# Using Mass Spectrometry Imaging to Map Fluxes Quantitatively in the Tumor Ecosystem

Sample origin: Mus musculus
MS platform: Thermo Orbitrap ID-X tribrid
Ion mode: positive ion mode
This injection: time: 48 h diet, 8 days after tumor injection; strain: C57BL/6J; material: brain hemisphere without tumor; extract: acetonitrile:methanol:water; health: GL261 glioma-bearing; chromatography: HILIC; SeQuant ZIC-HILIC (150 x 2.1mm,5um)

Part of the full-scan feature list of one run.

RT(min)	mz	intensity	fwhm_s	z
13.26	707.812	3.9e3	14	-
13.26	466.842	3.9e3	12	-
13.26	324.878	3.7e3	23	-
13.26	477.846	3.6e3	17	-
13.26	282.909	3.5e3	25	-
13.26	109.076	3.1e3	87	-
13.26	186.944	2.5e3	19	-
13.29	402.883	4.9e4	14	-
13.29	208.938	4.4e4	14	-
13.29	318.900	3.8e4	14	-
13.29	508.847	3.6e4	15	-
13.29	486.839	3.1e4	15	-
13.29	530.829	3.0e4	15	-
13.29	570.847	2.6e4	15	-
13.29	392.845	2.5e4	23	-
13.29	676.811	2.5e4	17	-
13.29	202.925	2.5e4	33	-
13.29	592.829	2.4e4	17	-
13.29	486.865	2.4e4	15	-
13.29	552.811	2.2e4	17	-
13.29	370.863	1.8e4	25	-
13.29	654.830	1.7e4	19	-
13.29	614.811	1.7e4	17	-
13.29	173.477	1.7e4	14	-
13.29	698.794	1.3e4	17	-
13.29	632.847	1.2e4	14	-
13.29	252.928	1.2e4	17	-
13.29	358.893	1.1e4	19	-
13.29	280.914	1.1e4	29	-
13.29	738.812	9.9e3	17	-
13.29	435.855	9.7e3	8	-
13.29	716.830	9.2e3	15	-
13.29	464.883	8.5e3	14	-
13.29	72.081	8.0e3	14	-
13.29	760.794	7.7e3	12	-
13.29	636.793	7.6e3	15	-
13.29	684.811	7.4e3	23	-
13.29	95.060	6.9e3	14	-
13.29	302.896	6.7e3	29	-
13.29	130.966	6.0e3	29	-
13.29	634.820	5.4e3	15	-
13.29	541.820	5.2e3	12	-
13.29	319.895	5.1e3	19	-
13.29	581.838	4.9e3	15	-
13.29	115.087	4.5e3	21	-
13.29	526.883	4.3e3	12	-
13.29	519.838	4.3e3	15	-
13.29	432.864	4.2e3	23	-
13.29	359.888	3.9e3	17	-
13.29	603.820	3.7e3	15	-
13.29	718.802	3.6e3	12	-
13.29	296.918	3.6e3	10	-
13.29	702.792	3.3e3	15	-
13.29	791.795	3.3e3	10	-
13.29	720.775	3.2e3	15	-
13.29	364.871	2.8e3	23	-
13.29	68.727	2.7e3	14	-
13.29	124.087	2.6e3	25	-
13.32	326.874	4.6e4	25	-
13.32	340.876	4.5e4	10	-
13.32	242.913	3.0e4	23	-
13.32	92.036	2.3e4	17	-
13.32	264.895	1.8e4	23	-
13.32	146.978	1.4e4	23	-
13.32	380.867	1.4e4	14	-
13.32	446.836	6.9e3	8	-
13.32	800.812	6.5e3	15	-
13.32	129.955	5.9e3	17	-
13.32	623.829	5.7e3	17	-
13.32	687.803	5.7e3	8	-
13.32	304.892	5.1e3	27	-
13.32	884.795	5.0e3	15	-
13.32	208.935	4.6e3	15	-
13.32	314.903	4.5e3	14	-
13.32	749.803	4.4e3	14	-
13.32	128.960	4.2e3	14	-
13.32	530.816	3.2e3	15	-
13.32	600.828	3.2e3	19	-
13.32	226.936	3.1e3	15	-
13.32	649.811	2.9e3	17	-
13.35	184.919	1.3e4	14	-
13.35	180.964	4.2e3	23	-
13.35	290.878	3.8e3	12	-
13.35	86.908	3.3e3	16	-
13.35	222.939	2.5e3	31	-
13.38	144.926	3.4e4	6	1
13.38	145.134	9.3e3	8	-
13.38	83.060	5.4e3	8	-
13.38	546.802	5.4e3	8	-
13.38	151.096	3.2e3	37	-
13.42	356.856	5.4e4	10	-
13.42	396.849	2.7e4	10	-
13.42	462.821	1.6e4	10	-
13.42	78.955	1.0e4	14	-
13.42	440.838	1.0e4	10	-
13.42	408.819	7.4e3	8	-
13.42	200.892	6.6e3	10	-
13.42	418.856	6.1e3	10	-
13.42	334.874	6.1e3	8	-
13.42	104.037	5.1e3	10	-
13.42	190.107	4.3e3	17	-
13.42	630.786	4.3e3	8	-
13.42	268.902	3.9e3	8	-
13.45	184.920	5.5e4	8	-
13.45	280.873	3.7e4	10	-
13.45	372.830	3.0e4	10	-
13.45	160.899	2.7e4	16	-
13.45	302.855	2.2e4	10	-
13.45	412.823	1.4e4	8	-
13.45	342.847	1.3e4	10	-
13.45	478.795	9.4e3	8	-
13.45	252.890	8.5e3	10	-
13.45	86.909	7.5e3	12	-
13.45	292.882	6.2e3	8	-
13.45	224.913	6.1e3	10	-
13.45	186.918	3.7e3	10	-
13.45	141.051	3.4e3	12	-
13.45	84.910	3.3e3	23	-
13.48	266.866	7.0e4	8	-
13.48	121.966	5.4e4	137	-
13.48	306.858	5.0e4	10	-
13.48	258.891	3.1e4	12	-
13.48	388.804	2.0e4	8	-
13.48	84.911	1.7e4	19	-
13.48	318.829	1.7e4	10	-
13.48	268.864	1.0e4	8	-
13.48	358.821	6.3e3	8	-
13.48	202.892	5.6e3	10	-
13.48	170.117	5.1e3	41	-
13.48	96.044	4.0e3	43	-
13.48	91.054	2.8e3	27	-
13.51	282.840	7.6e4	10	-
13.51	236.909	4.7e4	14	-
13.51	322.832	4.5e4	8	-
13.51	200.894	3.7e4	10	-
13.51	78.956	2.9e4	12	-
13.51	296.847	2.8e4	10	-
13.51	404.778	1.9e4	10	-
13.51	334.803	1.6e4	12	-
13.51	374.795	1.1e4	8	-
13.51	324.830	9.1e3	8	-
13.51	131.118	9.0e3	27	-
13.51	72.081	8.2e3	12	-
13.51	80.049	7.9e3	12	-
13.51	104.071	7.6e3	18	-
13.51	178.975	5.4e3	19	-
13.51	83.060	5.3e3	8	-
13.51	95.060	4.7e3	10	-
13.51	113.107	4.7e3	22	-
13.51	113.071	4.4e3	20	-
13.51	336.801	4.0e3	14	-
13.51	84.044	3.8e3	31	-
13.51	298.845	3.2e3	8	-
13.51	250.047	2.9e3	8	-
13.51	132.965	2.9e3	58	-
13.51	138.066	2.8e3	42	-
13.55	274.865	4.2e4	14	-
13.55	338.806	3.2e4	10	-
13.55	284.838	1.1e4	12	-
13.55	420.752	1.1e4	10	-
13.55	340.804	9.2e3	10	-
13.55	382.796	7.2e3	10	-
13.55	390.769	7.1e3	12	-
13.55	482.752	6.3e3	8	-
13.55	180.871	5.3e3	6	-
13.55	252.877	4.8e3	22	-
13.55	105.045	4.0e3	10	-
13.58	74.096	6.2e4	60	1
13.58	250.051	5.1e4	16	1
13.58	216.868	4.1e4	14	-
13.58	312.821	3.0e4	28	-
13.58	176.872	2.4e4	10	-
13.58	81.045	2.3e4	47	-
13.58	300.812	2.3e4	12	-
13.58	218.866	8.9e3	14	-
13.58	173.479	8.1e3	18	-
13.58	314.819	6.8e3	22	-
13.58	89.060	6.5e3	29	-
13.58	352.775	6.3e3	22	-
13.58	188.070	6.2e3	28	-
13.58	160.897	5.2e3	12	-
13.58	520.708	4.6e3	8	-
13.58	422.750	4.3e3	8	-
13.58	116.143	3.2e3	12	-
13.58	302.810	2.9e3	12	-
13.58	534.716	2.9e3	16	-
13.58	408.741	2.8e3	20	-
13.58	273.922	2.8e3	26	-
13.61	122.096	7.6e4	14	1
13.61	96.928	4.8e4	16	-
13.61	354.780	3.6e4	16	-
13.61	350.777	1.9e4	24	-
13.61	180.871	1.3e4	12	-
13.61	356.778	1.3e4	14	-
13.61	436.726	1.3e4	16	-
13.61	398.770	1.1e4	14	-
13.61	229.047	1.1e4	32	-
13.61	234.840	9.3e3	12	-
13.61	498.726	8.6e3	18	-
13.61	104.071	8.1e3	16	-
13.61	114.091	7.9e3	21	-
13.61	536.682	6.2e3	10	-
13.61	290.833	5.9e3	12	-
13.61	312.862	5.8e3	22	-
13.61	560.726	5.5e3	12	-
13.61	123.080	5.2e3	27	-
13.61	660.684	5.1e3	14	-
13.61	277.095	4.8e3	24	-
13.61	400.768	4.8e3	10	-
13.61	438.724	4.8e3	16	-
13.61	598.683	4.6e3	16	-
13.61	104.037	4.3e3	12	-
13.61	105.954	4.1e3	10	-
13.61	163.133	4.0e3	16	-
13.61	243.981	4.0e3	20	-
13.61	760.639	3.6e3	12	-
13.61	111.092	3.6e3	42	-
13.61	682.665	3.3e3	8	-
13.61	93.045	3.2e3	42	-
13.61	612.690	3.2e3	18	-
13.61	376.788	2.8e3	8	-
13.61	622.727	2.8e3	10	-
13.61	202.228	2.7e3	40	-
13.61	75.055	2.5e3	55	-
13.61	84.081	2.5e3	18	-
13.64	370.754	3.6e4	14	-
13.64	316.786	2.9e4	14	-
13.64	232.842	2.7e4	14	-
13.64	366.751	1.8e4	18	-
13.64	292.837	1.5e4	20	-
13.64	372.752	1.5e4	16	-
13.64	254.881	1.4e4	26	-
13.64	414.744	1.3e4	12	-
13.64	96.927	8.9e3	12	-
13.64	514.700	8.8e3	12	-
13.64	452.700	6.6e3	14	-
13.64	87.044	6.3e3	16	-
13.64	676.657	5.4e3	12	-
13.64	416.742	5.4e3	12	-
13.64	476.744	4.8e3	14	-
13.64	318.784	4.7e3	14	-
13.64	576.700	4.3e3	12	-
13.64	516.698	4.2e3	14	-
13.64	234.872	4.2e3	22	-
13.64	170.118	4.1e3	28	-
13.64	566.663	3.4e3	14	-
13.64	500.724	3.0e3	14	-
13.64	650.645	2.8e3	18	-
13.64	452.731	2.8e3	16	-
13.64	315.084	2.6e3	30	-
13.64	102.055	2.6e3	33	-
13.64	798.594	2.5e3	10	-
13.68	252.879	1.4e4	18	-
13.68	330.793	1.2e4	20	-
13.68	290.834	7.9e3	12	-
13.68	614.657	4.3e3	12	-
13.68	454.698	3.7e3	12	-
13.68	232.838	3.4e3	10	-
13.68	328.788	3.2e3	14	-
13.68	374.750	2.8e3	8	-
13.68	552.656	2.8e3	12	-
13.68	666.620	2.8e3	12	-
13.68	616.654	2.7e3	8	-
13.71	290.839	7.0e4	20	-
13.71	158.961	4.8e4	8	-
13.71	466.707	8.5e3	16	-
13.71	350.818	4.0e3	18	-
13.74	328.795	3.9e4	20	-
13.74	114.091	6.9e3	12	-
13.74	315.933	6.8e3	26	-
13.74	368.749	6.6e3	18	-
13.74	428.751	6.5e3	16	-
13.74	89.060	5.1e3	14	-
13.74	159.113	4.5e3	32	-
13.74	179.035	4.1e3	31	-
13.74	468.705	4.0e3	12	-
13.74	297.922	3.0e3	26	-
13.74	125.071	2.9e3	18	-
13.74	628.664	2.5e3	12	-
13.78	422.717	5.7e3	16	-
13.78	113.071	3.8e3	22	-
13.78	550.689	3.4e3	16	-
13.78	116.143	3.2e3	12	-
13.78	388.774	2.8e3	14	-
13.78	86.096	2.7e3	31	-
13.81	121.086	9.8e3	75	-
13.81	504.759	9.8e3	10	-
13.81	406.743	8.2e3	22	-
13.81	177.975	8.0e3	20	-
13.81	131.118	7.9e3	16	-
13.81	542.715	6.2e3	12	-
13.81	88.076	6.1e3	50	-
13.81	450.733	5.3e3	22	-
13.81	103.075	5.1e3	12	-
13.81	113.107	4.4e3	40	-
13.81	164.067	3.9e3	16	-
13.81	104.037	3.6e3	18	-
13.81	216.925	2.7e3	18	-
13.81	506.757	2.6e3	12	-
13.84	466.803	1.4e4	14	-
13.84	178.975	9.4e3	14	-
13.84	526.741	8.4e3	10	-
13.84	510.767	7.2e3	10	-
13.84	83.060	7.0e3	26	-
13.84	564.697	5.3e3	10	-
13.84	277.972	5.1e3	36	-
13.84	111.055	4.5e3	30	-
13.84	388.761	3.3e3	8	-
13.84	100.024	3.2e3	27	-
13.84	468.801	3.0e3	14	-
13.84	97.076	2.9e3	8	-
13.84	430.845	2.7e3	16	-
13.87	450.829	2.3e4	10	-
13.87	488.785	1.5e4	10	-
13.87	158.958	1.5e4	8	-
13.87	472.811	9.8e3	10	-
13.87	179.061	8.4e3	14	-
13.87	159.061	5.7e3	20	-
13.87	115.087	3.9e3	22	-
13.87	296.888	2.8e3	22	-
13.91	214.927	5.6e4	28	-
13.91	236.909	4.9e4	14	-
13.91	193.998	4.7e4	26	-
13.91	412.873	4.5e4	12	-
13.91	173.477	3.4e4	8	-
13.91	428.847	3.0e4	12	-
13.91	296.847	2.9e4	8	-
13.91	258.891	2.4e4	12	-
13.91	173.479	1.9e4	12	-
13.91	145.134	1.9e4	79	-
13.91	588.837	1.9e4	12	-
13.91	390.891	1.5e4	12	-
13.91	141.051	1.4e4	18	-
13.91	352.928	1.2e4	8	-
13.91	103.956	9.7e3	42	-
13.91	276.863	9.3e3	14	-
13.91	103.075	9.1e3	34	-
13.91	414.849	9.1e3	14	-
13.91	318.829	8.6e3	8	-
13.91	312.850	8.5e3	12	-
13.91	114.091	8.5e3	14	-
13.91	492.785	8.5e3	8	-
13.91	157.028	8.3e3	20	-
13.91	566.855	8.3e3	8	-
13.91	436.831	7.9e3	14	-
13.91	494.793	7.9e3	8	-
13.91	590.800	7.8e3	10	-
13.91	292.904	7.7e3	12	-
13.91	470.803	7.7e3	10	-
13.91	214.924	7.6e3	14	-
13.91	99.055	7.4e3	18	-
13.91	296.876	7.1e3	12	-
13.91	120.023	6.8e3	8	-
13.91	299.004	6.6e3	54	-
13.91	604.811	6.6e3	10	-
13.91	432.847	6.5e3	14	-
13.91	238.907	6.3e3	8	-
13.91	274.894	6.0e3	12	-
13.91	95.060	6.0e3	38	-
13.91	136.076	5.6e3	8	-
13.91	139.123	5.2e3	20	-
13.91	193.133	5.2e3	10	-
13.91	612.783	5.2e3	22	-
13.91	626.793	5.2e3	12	-
13.91	130.966	5.1e3	20	-
13.91	139.018	5.1e3	12	-
13.91	452.805	5.0e3	12	-
13.91	168.069	4.9e3	8	-
13.91	130.158	4.9e3	12	-
13.91	162.009	4.9e3	26	-
13.91	124.039	4.8e3	8	-
13.91	105.045	4.7e3	26	-
13.91	664.749	4.6e3	10	-
13.91	302.855	4.5e3	10	-
13.91	295.934	4.5e3	24	-
13.91	134.012	4.4e3	16	-
13.91	69.034	4.3e3	8	-
13.91	472.799	3.7e3	8	-
13.94	212.092	2.9e4	32	-
13.94	434.855	1.4e4	14	-
13.94	280.873	8.4e3	14	-
13.94	456.837	7.7e3	14	-
13.94	610.819	7.4e3	12	-
13.94	454.829	7.4e3	14	-
13.94	112.051	4.9e3	20	-
13.94	191.091	4.7e3	36	-
13.94	199.987	2.7e3	18	-
13.94	314.886	2.7e3	18	-
13.98	98.984	2.7e4	20	-
13.98	80.049	6.5e3	10	-
13.98	128.953	6.3e3	10	-
13.98	123.040	5.2e3	16	-
13.98	161.050	4.8e3	18	-
13.98	100.024	4.6e3	10	-
13.98	89.060	4.4e3	10	-
13.98	476.811	3.9e3	18	-
13.98	105.055	3.4e3	32	-
13.98	102.055	3.2e3	12	-
13.98	105.954	3.2e3	24	-
13.98	742.819	3.2e3	18	-
